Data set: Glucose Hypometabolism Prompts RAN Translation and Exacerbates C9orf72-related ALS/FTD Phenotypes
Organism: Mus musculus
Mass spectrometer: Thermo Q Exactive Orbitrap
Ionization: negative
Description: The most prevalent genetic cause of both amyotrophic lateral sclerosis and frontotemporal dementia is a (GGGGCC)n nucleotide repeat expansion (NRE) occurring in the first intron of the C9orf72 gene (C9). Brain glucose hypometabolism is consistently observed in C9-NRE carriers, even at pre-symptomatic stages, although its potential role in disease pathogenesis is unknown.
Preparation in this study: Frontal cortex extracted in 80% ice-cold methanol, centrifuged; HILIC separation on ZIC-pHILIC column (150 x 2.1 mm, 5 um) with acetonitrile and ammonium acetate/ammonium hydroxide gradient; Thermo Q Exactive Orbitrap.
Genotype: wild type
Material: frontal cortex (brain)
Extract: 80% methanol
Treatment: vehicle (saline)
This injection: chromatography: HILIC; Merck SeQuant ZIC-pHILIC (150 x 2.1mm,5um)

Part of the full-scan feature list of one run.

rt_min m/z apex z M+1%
10.57 115.021 2.2e4 - -
10.59 270.101 2.0e5 - -
10.59 295.078 1.5e5 1 29
10.59 161.045 1.1e5 - -
10.59 278.999 5.6e4 - -
10.59 465.990 5.6e4 - -
10.59 389.144 4.7e4 - -
10.59 213.965 4.6e4 - -
10.59 279.997 4.5e4 - -
10.59 164.035 4.2e4 - -
10.59 313.930 2.6e4 - -
10.59 87.045 2.3e4 - -
10.61 454.170 1.9e5 1 24
10.61 364.984 1.1e5 - -
10.61 286.911 1.1e5 - -
10.61 104.039 9.5e4 - -
10.61 299.103 9.2e4 - -
10.61 186.038 8.6e4 - -
10.61 104.007 6.3e4 - -
10.61 104.031 6.1e4 - -
10.61 232.924 4.8e4 - -
10.61 357.067 4.5e4 - -
10.61 442.962 4.3e4 - -
10.61 115.076 4.0e4 - -
10.61 287.034 3.5e4 - -
10.61 386.111 2.7e4 - -
10.63 209.934 1.5e5 - -
10.63 250.093 9.1e4 - -
10.63 288.909 5.4e4 - -
10.63 182.012 4.9e4 - -
10.63 382.995 4.7e4 - -
10.63 212.928 4.7e4 - -
10.63 285.986 4.4e4 - -
10.63 275.054 4.4e4 - -
10.63 151.026 3.2e4 - -
10.65 131.082 2.6e5 - -
10.65 210.065 1.5e5 - -
10.65 346.991 1.1e5 - -
10.65 217.063 8.9e4 - -
10.65 272.007 7.2e4 - -
10.65 181.966 7.0e4 - -
10.65 211.931 6.7e4 - -
10.65 181.038 6.6e4 - -
10.65 190.051 6.4e4 - -
10.65 130.014 5.9e4 - -
10.65 212.062 5.7e4 - -
10.65 371.974 5.5e4 - -
10.65 365.001 5.3e4 - -
10.65 493.052 4.6e4 - -
10.65 450.948 2.6e4 - -
10.65 250.145 2.5e4 - -
10.67 381.030 2.8e5 - -
10.67 390.981 2.1e5 - -
10.67 372.970 2.1e5 - -
10.67 72.009 1.5e5 - -
10.67 377.085 1.3e5 - -
10.67 520.020 1.2e5 - -
10.67 275.092 1.0e5 - -
10.67 269.014 6.8e4 - -
10.67 389.985 6.4e4 - -
10.67 278.068 6.2e4 - -
10.67 698.078 5.3e4 - -
10.67 240.112 4.7e4 - -
10.67 304.048 4.6e4 - -
10.67 332.058 3.8e4 - -
10.67 277.088 3.8e4 - -
10.67 142.009 3.1e4 - -
10.67 297.073 3.0e4 - -
10.67 408.991 2.9e4 - -
10.67 124.988 2.7e4 - -
10.69 502.010 2.4e5 1 25
10.69 561.111 2.4e5 1 18
10.69 586.177 1.6e5 1 24
10.69 313.004 1.5e5 - -
10.69 243.027 1.3e5 - -
10.69 140.012 1.2e5 - -
10.69 161.994 7.3e4 - -
10.69 221.066 6.0e4 - -
10.69 444.107 5.6e4 - -
10.69 379.082 4.9e4 - -
10.69 105.032 4.3e4 - -
10.69 127.999 4.0e4 - -
10.69 180.991 4.0e4 - -
10.69 173.001 3.8e4 - -
10.69 330.918 3.5e4 - -
10.69 323.091 3.5e4 - -
10.69 150.056 3.4e4 - -
10.71 192.033 2.8e5 - -
10.71 294.993 2.7e5 - -
10.71 92.928 1.8e5 - -
10.71 134.894 1.7e5 - -
10.71 94.925 1.5e5 - -
10.71 259.093 1.3e5 - -
10.71 246.057 1.2e5 - -
10.71 172.001 1.1e5 - -
10.71 228.981 1.0e5 - -
10.71 307.114 1.0e5 - -
10.71 521.151 7.7e4 - -
10.71 89.021 7.6e4 - -
10.71 302.055 7.4e4 - -
